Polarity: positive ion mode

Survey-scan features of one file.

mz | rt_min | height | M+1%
951.140 | 4.74 | 2.5e1 | -
117.947 | 4.74 | 7.1e0 | -
186.964 | 4.75 | 2.3e1 | -
182.982 | 4.75 | 2.1e1 | -
340.078 | 4.75 | 1.8e1 | -
100.510 | 4.75 | 1.1e1 | -
155.003 | 4.77 | 3.9e1 | -
112.020 | 4.79 | 2.3e1 | -
624.253 | 4.80 | 1.3e1 | -
158.008 | 4.80 | 1.1e1 | -
596.176 | 4.81 | 1.8e1 | -
114.975 | 4.83 | 9.1e0 | -
429.082 | 4.84 | 2.1e1 | -
147.047 | 4.85 | 4.5e1 | -
679.097 | 4.85 | 2.9e1 | -
333.102 | 4.85 | 9.1e0 | -
1571.419 | 4.85 | 4.8e1 | 71
812.670 | 4.85 | 3.6e1 | -
815.189 | 4.85 | 2.4e1 | -
1541.417 | 4.86 | 4.6e1 | -
1542.397 | 4.86 | 3.9e1 | -
797.663 | 4.86 | 2.9e1 | -
211.139 | 4.86 | 2.4e1 | -
797.673 | 4.87 | 4.2e1 | -
793.194 | 4.87 | 3.8e1 | -
413.068 | 4.87 | 3.4e1 | -
1596.340 | 4.87 | 2.9e1 | -
799.169 | 4.87 | 2.2e1 | -
414.070 | 4.87 | 2.0e1 | -
625.276 | 4.87 | 9.2e0 | -
1594.348 | 4.88 | 4.2e1 | -
648.084 | 4.88 | 3.5e1 | -
1597.324 | 4.88 | 1.8e1 | -
785.187 | 4.89 | 2.0e1 | -
819.220 | 4.89 | 7.1e0 | -
542.196 | 4.89 | 7.1e0 | -
186.961 | 4.90 | 2.9e1 | -
657.194 | 4.91 | 2.8e1 | -
625.189 | 4.91 | 2.8e1 | -
155.003 | 4.92 | 3.1e1 | -
128.958 | 4.93 | 3.3e1 | -
112.020 | 4.93 | 1.6e1 | -
145.930 | 4.93 | 9.4e0 | -
236.940 | 4.94 | 6.1e0 | -
677.221 | 4.95 | 2.4e1 | -
273.166 | 4.95 | 1.7e1 | -
565.168 | 4.95 | 1.3e1 | -
177.057 | 4.96 | 1.7e1 | -
169.982 | 5.00 | 1.4e1 | -
578.175 | 5.01 | 2.7e1 | -
209.155 | 5.01 | 2.2e1 | -
534.224 | 5.01 | 1.1e1 | -
114.972 | 5.01 | 9.0e0 | -
566.155 | 5.01 | 7.1e0 | -
467.045 | 5.02 | 9.1e0 | -
701.161 | 5.03 | 3.5e1 | -
510.247 | 5.03 | 2.4e1 | -
493.133 | 5.04 | 2.7e1 | -
771.202 | 5.06 | 4.4e1 | -
185.990 | 5.07 | 1.5e1 | -
112.021 | 5.07 | 1.5e1 | -
347.085 | 5.08 | 3.4e1 | -
115.966 | 5.09 | 1.4e1 | -
241.886 | 5.10 | 9.1e0 | -
447.196 | 5.11 | 3.7e1 | -
307.107 | 5.11 | 2.9e1 | -
127.041 | 5.11 | 1.7e1 | -
163.064 | 5.11 | 1.3e1 | -
594.276 | 5.12 | 4.2e1 | -
111.986 | 5.12 | 2.1e1 | -
467.055 | 5.12 | 8.1e0 | -
551.194 | 5.12 | 1.4e1 | -
128.955 | 5.15 | 4.6e1 | -
100.513 | 5.15 | 9.1e0 | -
639.197 | 5.17 | 4.4e1 | -
130.968 | 5.17 | 4.3e1 | -
201.016 | 5.17 | 2.6e1 | -
656.203 | 5.17 | 1.0e1 | -
185.984 | 5.18 | 2.0e1 | -
155.003 | 5.18 | 3.7e1 | -
110.020 | 5.18 | 1.6e1 | -
169.984 | 5.18 | 1.3e1 | -
520.208 | 5.20 | 1.3e1 | -
801.243 | 5.21 | 1.9e1 | -
209.158 | 5.22 | 3.8e1 | -
110.023 | 5.22 | 1.3e1 | -
111.521 | 5.22 | 7.1e0 | -
105.033 | 5.23 | 1.9e1 | -
796.308 | 5.23 | 1.4e1 | -
114.972 | 5.23 | 1.1e1 | -
159.971 | 5.23 | 8.1e0 | -
241.883 | 5.23 | 7.1e0 | -
100.510 | 5.23 | 1.0e1 | -
102.094 | 5.24 | 2.8e1 | -
111.981 | 5.25 | 1.7e1 | -
163.039 | 5.27 | 8.1e0 | -
107.071 | 5.27 | 6.1e0 | -
1532.321 | 5.29 | 3.5e1 | -
633.083 | 5.29 | 3.4e1 | -
989.278 | 5.29 | 2.9e1 | -
